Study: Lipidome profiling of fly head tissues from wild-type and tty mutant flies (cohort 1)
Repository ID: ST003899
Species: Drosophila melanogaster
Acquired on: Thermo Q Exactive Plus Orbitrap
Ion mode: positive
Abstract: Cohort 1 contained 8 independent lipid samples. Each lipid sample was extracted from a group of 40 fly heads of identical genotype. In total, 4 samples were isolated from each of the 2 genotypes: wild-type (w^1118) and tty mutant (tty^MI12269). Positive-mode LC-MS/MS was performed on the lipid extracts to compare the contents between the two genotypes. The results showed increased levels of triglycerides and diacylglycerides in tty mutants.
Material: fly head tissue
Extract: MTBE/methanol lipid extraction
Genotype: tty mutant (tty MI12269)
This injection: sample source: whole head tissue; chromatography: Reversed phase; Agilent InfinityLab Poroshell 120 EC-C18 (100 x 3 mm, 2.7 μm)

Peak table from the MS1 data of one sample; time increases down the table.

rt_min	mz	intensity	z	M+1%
12.32	822.467	1.3e5	-	-
12.32	620.484	1.1e5	-	-
12.32	723.660	6.6e4	-	-
12.32	468.441	6.5e4	-	-
12.32	869.515	5.7e4	-	-
12.32	829.570	5.5e4	-	-
12.32	382.316	5.0e4	-	-
12.33	441.297	4.4e5	1	28
12.33	790.549	3.2e5	-	-
12.33	793.498	2.4e5	1	51
12.33	805.541	1.1e5	-	-
12.33	621.974	7.8e4	-	-
12.33	437.362	6.5e4	-	-
12.33	311.258	5.4e4	-	-
12.34	771.517	4.4e5	-	-
12.34	725.492	1.3e5	-	-
12.34	828.476	7.1e4	-	-
12.34	730.547	6.5e4	-	-
12.34	393.315	5.3e4	-	-
12.35	712.490	1.3e5	-	-
12.35	726.422	9.9e4	-	-
12.35	879.498	7.3e4	1	68
12.35	582.207	5.9e4	-	-
12.35	806.439	5.4e4	-	-
12.36	744.433	2.9e5	2	86
12.36	776.544	1.3e5	-	-
12.36	744.487	1.0e5	-	-
12.36	1012.642	6.5e4	-	-
12.36	460.399	5.7e4	-	-
12.36	724.489	2.9e5	-	-
12.36	838.520	2.8e5	-	-
12.36	578.513	2.0e5	-	-
12.36	619.481	1.7e5	-	-
12.36	736.502	1.3e5	-	-
12.36	766.559	1.1e5	-	-
12.36	537.488	1.1e5	-	-
12.36	816.575	1.0e5	-	-
12.36	538.483	1.0e5	-	-
12.36	622.444	7.7e4	-	-
12.36	379.318	7.4e4	-	-
12.36	368.360	7.3e4	-	-
12.36	484.400	6.9e4	-	-
12.36	397.368	6.4e4	-	-
12.36	666.650	6.2e4	-	-
12.36	902.395	5.4e4	-	-
12.36	357.299	5.2e4	-	-
12.37	618.486	6.8e4	-	-
12.37	400.254	5.0e4	-	-
12.38	804.538	2.3e5	-	-
12.38	688.490	1.7e5	-	-
12.38	833.565	7.7e4	-	-
12.38	756.517	6.6e4	-	-
12.38	536.220	6.5e4	-	-
12.38	797.517	6.5e4	-	-
12.39	421.322	4.8e5	-	-
12.39	704.397	3.5e5	2	72
12.39	743.483	2.3e5	-	-
12.39	544.457	1.5e5	-	-
12.39	839.524	1.3e5	-	-
12.39	508.427	1.1e5	-	-
12.39	404.373	1.1e5	-	-
12.39	758.569	8.9e4	-	-
12.39	799.444	8.6e4	-	-
12.39	861.596	7.4e4	-	-
12.39	371.205	7.2e4	-	-
12.39	343.320	6.9e4	-	-
12.39	936.653	6.5e4	-	-
12.39	589.948	6.0e4	-	-
12.39	399.178	5.7e4	-	-
12.39	460.436	5.4e4	-	-
12.40	649.491	4.1e5	1	40
12.40	797.939	4.0e5	2	85
12.40	341.304	2.7e5	-	-
12.40	472.400	2.5e5	1	31
12.40	690.551	1.7e5	1	48
12.40	443.352	1.5e5	-	-
12.40	573.430	1.3e5	-	-
12.40	692.513	1.1e5	-	-
12.40	359.294	9.6e4	-	-
12.40	588.554	8.8e4	-	-
12.40	477.369	7.3e4	-	-
12.40	327.345	7.0e4	-	-
12.40	498.452	6.6e4	-	-
12.40	763.495	5.3e4	-	-
12.40	878.965	5.1e4	-	-
12.40	636.450	4.9e4	-	-
12.40	357.336	4.9e4	-	-
12.41	847.603	1.6e5	-	-
12.41	873.489	1.4e5	-	-
12.41	748.512	8.9e4	-	-
12.41	742.538	6.8e4	-	-
12.41	310.310	6.4e4	-	-
12.41	400.379	5.3e4	-	-
12.41	817.577	5.1e4	-	-
12.42	772.549	1.7e5	1	58
12.42	396.334	8.9e4	-	-
12.42	545.461	5.4e4	-	-
12.42	312.253	4.8e4	-	-
12.42	772.511	4.5e5	1	51
12.42	752.522	2.2e5	1	52
12.42	379.357	9.8e4	-	-
12.42	770.533	9.3e4	-	-
12.42	359.352	9.0e4	-	-
12.42	777.547	7.5e4	-	-
12.42	366.264	6.4e4	-	-
12.42	444.355	6.0e4	-	-
12.42	352.306	5.4e4	-	-
12.42	365.360	5.2e4	-	-
12.42	524.408	4.9e4	-	-
12.43	369.336	2.6e5	1	23
12.43	326.342	1.8e5	-	-
12.43	450.358	1.8e5	-	-
12.43	642.436	1.4e5	1	55
12.43	381.373	1.2e5	-	-
12.43	376.342	8.3e4	-	-
12.43	447.915	7.7e4	-	-
12.43	574.433	7.1e4	-	-
12.43	700.536	6.5e4	-	-
12.43	422.325	6.3e4	-	-
12.43	817.462	5.8e4	-	-
12.43	442.425	5.4e4	-	-
12.43	490.462	4.6e4	-	-
12.44	798.942	1.7e5	-	-
12.44	633.887	1.6e5	-	-
12.44	732.518	1.0e5	-	-
12.44	830.576	7.8e4	-	-
12.44	874.492	7.0e4	-	-
12.44	522.443	6.3e4	-	-
12.44	335.331	5.6e4	-	-
12.44	411.383	5.4e4	-	-
12.45	840.559	2.7e5	-	-
12.45	308.279	1.1e5	-	-
12.45	616.478	8.8e4	-	-
12.45	376.378	8.4e4	-	-
12.45	834.593	6.3e4	-	-
12.45	799.531	5.5e4	-	-
12.45	380.254	5.5e4	-	-
12.45	445.918	5.3e4	-	-
12.45	310.201	5.0e4	-	-
12.45	473.439	5.0e4	-	-
12.46	563.503	3.3e5	1	29
12.46	478.368	3.0e5	-	-
12.46	633.487	2.8e5	-	-
12.46	823.533	1.6e5	-	-
12.46	554.342	1.3e5	-	-
12.46	363.228	9.2e4	-	-
12.46	749.520	8.9e4	-	-
12.46	834.622	8.8e4	-	-
12.46	309.315	8.0e4	-	-
12.46	579.293	7.6e4	-	-
12.46	602.857	7.3e4	-	-
12.46	322.186	7.1e4	-	-
12.46	450.333	6.1e4	-	-
12.47	864.559	4.4e5	-	-
12.47	575.550	2.2e5	-	-
12.47	364.357	1.7e5	-	-
12.47	634.389	1.3e5	-	-
12.47	353.360	1.2e5	-	-
12.47	613.470	1.2e5	-	-
12.47	506.457	9.7e4	1	43
12.47	900.507	8.2e4	-	-
12.47	486.452	5.3e4	-	-
12.47	770.578	5.0e4	-	-
12.47	988.450	5.0e4	-	-
12.48	643.896	2.7e5	-	-
12.48	661.463	2.0e5	-	-
12.48	841.563	1.2e5	-	-
12.48	832.560	8.2e4	-	-
12.48	653.518	7.6e4	-	-
12.48	337.346	7.3e4	-	-
12.48	779.562	6.5e4	-	-
12.48	316.126	5.5e4	-	-
12.48	327.078	5.0e4	-	-
12.49	521.440	3.1e5	-	-
12.49	906.607	2.9e5	1	46
12.49	918.371	7.4e4	-	-
12.49	823.604	5.7e4	-	-
12.49	769.499	4.1e5	-	-
12.49	444.405	1.6e5	-	-
12.49	407.166	9.3e4	-	-
12.49	576.554	7.9e4	-	-
12.49	901.344	7.9e4	-	-
12.49	848.637	6.1e4	-	-
12.49	466.380	5.1e4	-	-
12.50	830.554	4.2e5	-	-
12.50	792.575	3.9e5	1	52
12.50	652.514	1.4e5	-	-
12.50	758.533	1.3e5	-	-
12.50	689.494	8.3e4	-	-
12.50	948.653	7.2e4	-	-
12.50	488.446	5.8e4	-	-
12.50	431.262	5.7e4	-	-
12.50	313.293	5.1e4	-	-
12.50	444.441	4.6e4	-	-
12.51	604.529	1.9e5	-	-
12.51	743.565	1.4e5	-	-
12.51	758.581	1.1e5	-	-
12.51	962.669	7.8e4	1	59
12.51	887.611	7.3e4	-	-
12.51	508.473	6.5e4	-	-
